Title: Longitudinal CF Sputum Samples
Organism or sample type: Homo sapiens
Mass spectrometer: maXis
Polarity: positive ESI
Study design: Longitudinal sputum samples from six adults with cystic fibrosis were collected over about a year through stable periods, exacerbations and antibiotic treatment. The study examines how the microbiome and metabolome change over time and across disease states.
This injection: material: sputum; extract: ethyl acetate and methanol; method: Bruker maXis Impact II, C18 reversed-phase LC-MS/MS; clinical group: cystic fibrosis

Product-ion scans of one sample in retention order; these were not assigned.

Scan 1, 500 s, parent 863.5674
86.0925:4 121.1039:4 125.1280:5 159.0846:5 177.1594:4 184.0728:47 185.0745:6 186.0849:5 188.1510:4 191.1047:4 204.0784:4 215.1392:4 249.1602:5 265.2517:6 267.2703:4 279.1165:4 339.2865:4 340.2823:4 361.2786:4 387.2903:5 449.2225:4 491.5079:5 501.9573:4 520.5104:12 521.5182:4 524.4062:5 601.5234:19 602.5256:4 603.4724:5 603.5358:100 604.5355:58 605.5443:32 606.5471:8 682.5854:6 746.6027:8 793.5616:4

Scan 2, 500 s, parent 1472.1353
184.0714:17 350.2838:7 351.2439:5 434.2579:6 702.5573:5 718.5802:13 719.5781:8 720.5859:100 721.5847:35 722.5876:11 722.6463:11 728.5551:8 742.5865:11 744.4919:6 744.5991:46 745.2112:5 745.5902:20 746.5977:72 747.6171:26 748.6135:16 768.5485:6 768.5909:8 769.5875:15 770.6028:66 771.5999:22 772.6207:33 773.6171:18 774.6425:14 788.6580:6 794.5955:5 810.6396:10 813.6917:7 879.7003:8 977.9818:6 1031.5868:7 1469.1924:11

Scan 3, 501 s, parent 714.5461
81.0726:2 95.0831:2 101.0630:3 105.0729:2 121.0998:2 123.0602:2 125.0013:3 138.0551:2 155.0091:2 184.0722:100 185.0744:2 186.0877:2 239.2360:3 264.2654:2 265.2503:2 267.2714:2 280.2490:2 280.2987:2 294.3228:2 310.1309:2 313.2696:2 337.2777:11 338.2726:2 339.2849:15 340.2973:3 341.3007:2 343.1926:2 378.2687:2 428.2477:2 575.5209:4 576.5117:2 577.5165:22 577.5842:3 577.7624:2 578.5155:4 682.5362:2

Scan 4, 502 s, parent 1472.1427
184.0729:28 366.1445:6 366.3099:7 389.3008:6 497.3176:7 718.5388:6 718.5964:8 719.5901:6 720.5870:100 721.5909:38 722.2925:5 722.6263:12 726.5638:5 728.5542:6 744.5894:53 745.5999:30 746.6021:99 747.6252:31 748.6135:14 749.6089:8 752.5648:5 754.5444:8 766.5790:5 768.5690:8 769.5562:7 770.5998:52 771.6099:37 772.6225:35 773.6259:8 774.6294:17 775.6392:10 824.6456:5 834.5481:6 852.6941:6 970.3387:5 1469.1978:7

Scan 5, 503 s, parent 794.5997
86.0964:1 111.1164:2 138.0545:2 146.9814:6 184.0724:100 185.0761:8 186.0761:2 264.2678:1 265.2563:1 266.2520:1 307.3004:1 339.2928:1 342.3100:1 352.2821:2 366.1386:2 587.5422:3 588.5422:1 589.5499:2 605.5485:20 606.5546:16 607.5563:7 608.5555:2 609.5170:2 651.5406:2 653.5517:4 655.5612:2 657.5895:1 733.5150:16 734.5180:6 735.5275:7 736.5334:3 737.5436:6 738.5555:1 790.6297:2 792.5873:14 794.5969:9

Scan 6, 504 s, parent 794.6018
146.9832:3 168.0672:1 184.0725:100 185.0750:9 186.0815:2 264.2667:1 265.2561:1 339.2891:2 341.2974:1 352.2871:3 353.2897:1 366.1378:2 587.5424:3 588.5508:1 589.5594:1 591.5673:1 605.5477:21 606.5508:19 607.5544:7 609.5206:3 651.5320:1 653.5484:4 654.5590:2 655.5644:2 656.5656:1 733.5150:9 734.5172:4 735.5226:6 736.5264:3 737.5448:4 790.6427:1 792.5853:13 794.6011:10

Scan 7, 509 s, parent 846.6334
87.1025:1 97.0649:1 126.0055:1 138.0533:1 146.9788:6 164.9888:1 177.1642:1 184.0724:100 185.0740:2 389.3027:1 428.3696:2 641.5775:2 643.6151:2 659.6014:1 661.5602:1 665.5684:1 686.0432:1 691.5912:1 783.5258:1 785.5403:2 787.5715:8 788.5582:2 789.5725:9 790.5870:1 791.5793:2 807.9852:4 840.4783:1 843.5938:2 844.5563:1 844.6323:2 846.6266:7

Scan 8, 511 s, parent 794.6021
124.9981:1 145.1029:1 146.9803:5 184.0724:100 185.0761:4 186.0758:2 265.2532:1 339.2872:2 587.5388:2 588.5456:3 589.5538:1 605.5492:12 606.5508:14 607.5566:5 609.5259:4 613.5413:1 653.5485:4 654.5449:2 655.5700:3 656.5647:1 733.5106:10 734.5174:4 735.5258:5 736.5339:4 737.5401:4 790.6187:2 791.6224:1 792.5831:13 794.6008:13

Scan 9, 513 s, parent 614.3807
91.0415:6 109.0295:5 126.0551:8 137.9897:4 138.0552:100 139.0608:8 140.0574:11 144.0645:16 168.0674:27 186.0743:36 187.0776:5 204.0861:58 205.0874:9 211.2064:7 225.1493:5 264.2678:70 265.2724:22 282.2783:19 366.1388:23 379.0341:4 382.2852:4 383.3095:4 411.3189:4 483.2532:4 490.4943:4 491.4889:5 502.5023:20 503.4961:6 520.5035:66 520.7001:4 521.4656:6 521.5103:23 522.5177:4 522.5421:6 548.2948:7 609.3456:4

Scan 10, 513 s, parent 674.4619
97.1007:7 107.0500:9 138.0577:7 163.1136:7 184.0722:61 219.1715:11 234.1668:10 235.0966:7 259.1682:8 266.2804:9 267.1219:64 285.2398:7 291.1119:8 297.1901:7 311.2581:9 313.2741:8 315.1258:8 323.1821:100 324.1875:47 364.2610:14 379.2220:7 379.2640:8 380.2541:7 415.1674:41 415.4056:9 416.1746:18 433.1924:23 438.2978:12 471.2363:58 472.2400:7 472.2823:7 473.2456:13 489.2419:15 527.3012:43 529.3102:13 658.2996:10

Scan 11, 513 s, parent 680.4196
86.0962:5 95.0850:5 123.0363:6 124.9978:5 135.0887:6 155.0159:8 167.1102:7 168.1425:5 184.0728:100 184.1837:7 193.0817:6 196.0719:5 252.2679:6 264.2683:5 268.2960:5 287.1655:5 293.1730:6 314.3207:5 319.2196:5 321.1055:6 393.2975:6 398.3574:5 400.3713:5 439.3318:8 483.3015:5 495.2693:13 495.4248:8 496.2702:8 496.5398:5 537.5161:10 551.3251:12 605.5560:6 607.3907:29 608.3911:5 663.4337:5 680.4139:44

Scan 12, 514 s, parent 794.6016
86.0965:2 109.1024:1 124.9984:2 125.1316:1 146.9806:6 184.0727:100 185.0747:7 186.0760:3 352.2835:1 353.2896:1 587.5375:4 588.5358:2 589.5526:3 591.5616:2 605.5483:10 606.5551:11 607.5586:5 609.5215:3 610.5307:2 611.5327:2 651.5331:1 653.5475:2 654.5552:2 655.5615:2 656.5809:2 733.5150:13 734.5169:5 735.5302:8 736.5328:3 737.5420:5 738.5471:2 792.5840:10 794.6006:12

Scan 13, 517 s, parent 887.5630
93.0803:3 109.0254:3 119.0852:4 133.0990:4 135.1186:5 137.1348:3 151.1415:5 171.1139:5 175.1532:3 184.0728:37 185.0748:4 195.1089:3 262.0439:3 267.2591:6 268.2742:3 283.0168:10 341.3045:50 342.3099:10 343.2628:3 362.2694:3 376.2247:3 385.3914:3 407.3574:3 450.2434:3 497.3203:3 627.5351:100 628.5366:25 629.5488:47 630.5527:14 631.5527:3 772.6000:3 793.5867:3 872.6467:4 883.7371:6 883.8295:3 884.7252:3

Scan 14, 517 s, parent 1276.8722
135.1140:1 184.0717:32 184.1622:2 185.0723:2 186.0785:2 279.1682:1 548.3623:1 720.5947:3 721.5857:1 731.5528:1 742.5682:5 743.5731:4 744.5855:71 745.5911:38 746.6031:100 747.1205:2 747.6052:47 748.6122:19 748.6989:1 749.6177:5 750.6134:1 766.5637:3 768.5826:2 769.5994:1 770.5900:2 772.6282:2 772.9856:1 773.6279:2 776.6193:1 788.6059:1 793.6016:1 809.5511:1 810.5953:1 811.6708:1 812.6274:2 836.6699:1

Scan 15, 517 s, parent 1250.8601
184.0736:30 184.1292:3 185.0786:2 308.3086:1 331.2304:2 361.2729:2 482.3563:3 718.5149:2 718.5754:9 719.5782:7 720.5886:100 721.5907:43 721.7154:2 721.7764:2 722.5114:2 722.5905:6 723.5823:2 724.5961:1 728.5557:2 732.6083:2 742.5735:4 744.5787:4 745.5797:3 746.6209:2 766.5812:2 768.5743:2 769.5755:3 770.6085:4 771.6256:4 774.6264:4 789.5953:2 792.5724:2 796.5968:3 818.6253:2 856.7086:2 1143.0165:2

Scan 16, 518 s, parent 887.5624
95.0877:8 105.0716:3 121.0988:4 124.9980:3 173.1310:3 184.0731:31 185.0799:8 186.0788:3 203.1741:5 228.1856:3 245.2238:7 249.2550:3 267.2733:3 283.0161:7 284.0215:3 288.2386:3 341.3022:14 341.4017:3 342.3032:7 361.2704:5 363.2884:5 395.3137:7 396.3269:4 523.2732:3 553.2592:5 590.3377:3 627.5331:100 628.5361:38 629.5468:51 630.5471:17 631.5705:4 741.6288:2 742.5485:3 770.6202:2 883.7230:3 885.5558:5

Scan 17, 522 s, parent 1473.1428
184.0725:20 184.1288:4 479.3065:5 603.5208:8 714.5203:5 718.5774:6 719.5753:5 720.5898:70 721.5911:38 722.5884:7 726.5477:5 727.5237:8 728.5603:10 734.5944:5 742.5614:5 743.5698:4 744.5889:76 745.5359:6 745.5919:31 746.6072:100 747.6161:24 748.6195:10 749.6170:10 766.5676:4 768.5919:7 769.5800:5 770.6047:47 771.6067:28 772.6154:26 773.6299:25 774.6331:15 775.6548:5 776.6295:4 788.6187:10 810.5974:6 813.7067:4

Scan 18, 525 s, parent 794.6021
109.1000:1 124.9992:2 146.9789:4 184.0727:100 185.0758:8 186.0792:3 341.3031:1 587.5399:2 589.5611:2 591.5668:1 605.5474:13 606.5522:12 607.5574:4 609.5214:2 611.5359:1 653.5496:3 655.5676:3 733.5132:6 734.5164:2 735.5270:4 736.5280:2 737.5381:3 790.6194:2 792.5882:5 794.6032:8

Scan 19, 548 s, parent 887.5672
115.0732:6 184.0724:68 185.0807:10 203.1893:5 223.0846:5 262.0467:5 264.2718:7 267.2647:8 269.2261:5 283.0139:5 284.0025:5 285.2774:5 341.3002:36 342.3056:8 343.3085:8 351.2885:5 359.3146:6 363.2016:6 424.7635:5 548.5376:6 627.5347:100 628.5400:25 628.6279:5 628.7673:5 629.5521:43 629.9635:5 630.5594:23 687.6724:5 774.6186:5 827.5830:6 883.7128:8 883.7820:5 884.6517:9 884.7404:12 885.5441:10 885.7704:5

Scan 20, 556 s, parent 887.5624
97.1005:5 107.0845:6 109.0983:4 113.0601:5 121.0982:5 184.0732:99 184.1735:6 185.0762:4 246.1594:5 283.0207:10 284.0214:5 341.3034:26 342.2542:4 342.3142:10 391.3032:4 453.2314:4 605.5820:5 616.8430:4 621.3062:4 622.5308:8 627.5333:100 627.5991:5 628.5365:27 629.5436:58 630.5455:7 632.5572:4 671.4931:5 714.4526:4 742.5989:4 826.5836:5 883.6401:4 884.6215:4 884.7444:4 885.6033:4 885.6715:5 885.7219:6

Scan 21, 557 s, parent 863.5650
86.1105:3 125.0013:4 182.0934:5 184.0727:100 184.1653:4 185.0710:16 191.1393:4 203.1706:5 270.1150:3 348.1880:4 361.2752:5 365.2016:4 366.2566:5 368.3483:3 490.4998:3 502.5238:3 504.5168:3 505.4274:3 520.5040:15 579.5559:3 602.9850:4 603.5286:22 604.5286:14 605.5521:12 719.6266:3 720.5854:4 748.7701:3 767.6568:3 803.5651:3 803.6188:5 804.5509:4 810.5753:3 816.5916:3 859.7047:4

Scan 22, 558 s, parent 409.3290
86.0954:16 122.1037:9 123.0395:7 123.0810:7 125.0025:5 141.0372:6 149.0094:7 152.1824:5 165.0330:5 173.1085:6 184.0746:100 185.0758:8 185.1504:6 186.0711:10 193.0826:6 211.9390:6 250.1188:10 252.9671:5 264.2685:21 265.2691:7 309.1464:8 327.1006:5 336.1705:6 373.3127:7

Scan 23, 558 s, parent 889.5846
97.0967:6 123.1243:6 146.1215:11 146.9780:8 151.0875:9 175.1436:6 181.0846:10 184.0740:100 191.1795:6 195.0929:8 209.1892:9 210.0968:8 215.1779:8 247.2369:9 264.2723:9 283.0195:8 341.3022:12 341.3687:7 342.3103:7 345.2796:6 363.2581:7 422.3063:7 431.3199:11 518.5220:9 530.5305:6 548.5423:7 627.5306:73 628.5436:31 629.5436:56 630.5455:33 631.5457:13 631.5851:10 740.5947:6 760.5782:7 833.6329:6 887.6273:7

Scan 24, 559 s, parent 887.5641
91.0722:8 97.0993:5 128.0767:6 184.0728:100 185.0697:11 186.0771:5 189.1651:5 201.1655:14 227.1484:5 269.2247:7 283.0173:18 332.1830:5 339.2977:5 341.3085:29 342.3132:6 387.2817:5 388.2101:6 410.0853:6 480.4441:5 488.0489:5 509.2836:5 548.5308:6 604.5472:5 607.5498:6 627.5291:54 628.5385:43 629.4834:6 629.5445:62 630.5526:9 770.6253:5 772.6085:5 883.7336:10 884.6998:5 884.7446:5 885.5370:8 885.6638:7

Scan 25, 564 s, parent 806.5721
109.1001:1 133.1013:2 146.9804:4 184.0722:100 185.0761:10 186.0780:3 337.2687:4 361.2721:4 363.2853:1 385.2726:1 387.2909:2 389.2993:3 446.3396:1 605.5414:2 625.5163:5 626.5142:1 667.6007:2 749.5106:5 750.5105:2 750.5432:2 802.6626:3 803.6580:2 804.6797:2 806.5665:6

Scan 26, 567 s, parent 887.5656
105.0723:11 105.1086:4 110.1032:4 145.1016:5 155.0046:5 164.1490:4 184.0722:100 185.0750:10 186.0735:7 187.1542:4 189.1270:5 207.1766:6 229.1559:4 249.2458:5 269.2234:7 271.2431:5 289.2508:5 341.2991:7 342.3060:6 390.2971:5 542.2569:5 548.4391:5 555.4988:5 627.5356:79 628.5329:26 629.5451:42 630.5540:12 631.5825:8 760.5800:7 762.5936:5 772.6190:7 872.6653:5 883.7372:15 884.7460:5 885.5512:4 885.7549:4

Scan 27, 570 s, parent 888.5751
95.0892:9 104.1069:6 147.1186:8 175.1467:6 184.0733:59 185.0792:12 261.0512:7 267.2812:5 282.2741:9 283.0204:10 285.0279:8 287.2471:6 312.2912:6 331.1336:5 341.2992:7 342.3032:7 374.2297:8 395.3332:12 429.3170:11 478.3117:5 502.8297:6 507.0177:6 610.2325:7 627.5327:100 628.5367:26 629.5647:31 630.5461:15 631.5663:10 631.9382:5 665.3351:6 762.6050:6 792.6561:6 826.5432:5 877.6412:5 886.5491:9 886.7087:8

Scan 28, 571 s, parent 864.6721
81.0672:6 86.0976:8 109.0967:5 146.9817:5 184.0725:100 185.0746:8 186.0799:5 221.1108:4 262.0446:4 264.2412:6 264.2812:5 265.2728:8 313.1650:4 321.3134:4 361.2660:6 405.1809:5 472.3557:6 502.5015:5 520.5166:8 521.5103:6 545.2544:4 603.5314:26 604.4489:5 604.5359:13 605.5446:11 679.5756:6 705.5903:4 721.6496:6 722.6366:5 747.5978:4 748.6163:4 802.1758:5 805.5626:4 861.6003:5 862.6244:9 862.6802:4

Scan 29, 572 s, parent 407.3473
100.0722:5 124.9984:10 132.1004:3 153.1582:3 166.0618:4 168.9954:5 169.0429:4 184.0717:100 184.1349:4 185.0852:3 187.0064:4 222.2163:5 223.0897:4 255.1439:3 264.2678:38 264.9556:4 265.2686:19 281.0974:4 287.1459:3 289.1392:3 294.1375:5 301.1292:3 310.1919:5 311.1769:4 317.1796:3 335.1603:5 345.2986:3 347.1721:4 353.1752:3 391.2730:6 405.2160:6 405.2783:4

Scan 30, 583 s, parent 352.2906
86.0974:7 95.0752:2 100.1135:2 104.1073:3 107.0841:3 109.1003:3 123.0375:3 123.1151:3 124.9986:17 135.1167:2 144.0887:3 149.1334:3 151.1120:3 184.0725:100 184.2064:4 185.0770:5 203.0609:2 204.1516:2 205.1204:2 208.2003:2 223.0911:3 256.2609:7 257.2609:2 264.2676:81 264.9622:3 265.2671:16 266.2669:2 315.2667:3 350.2902:2
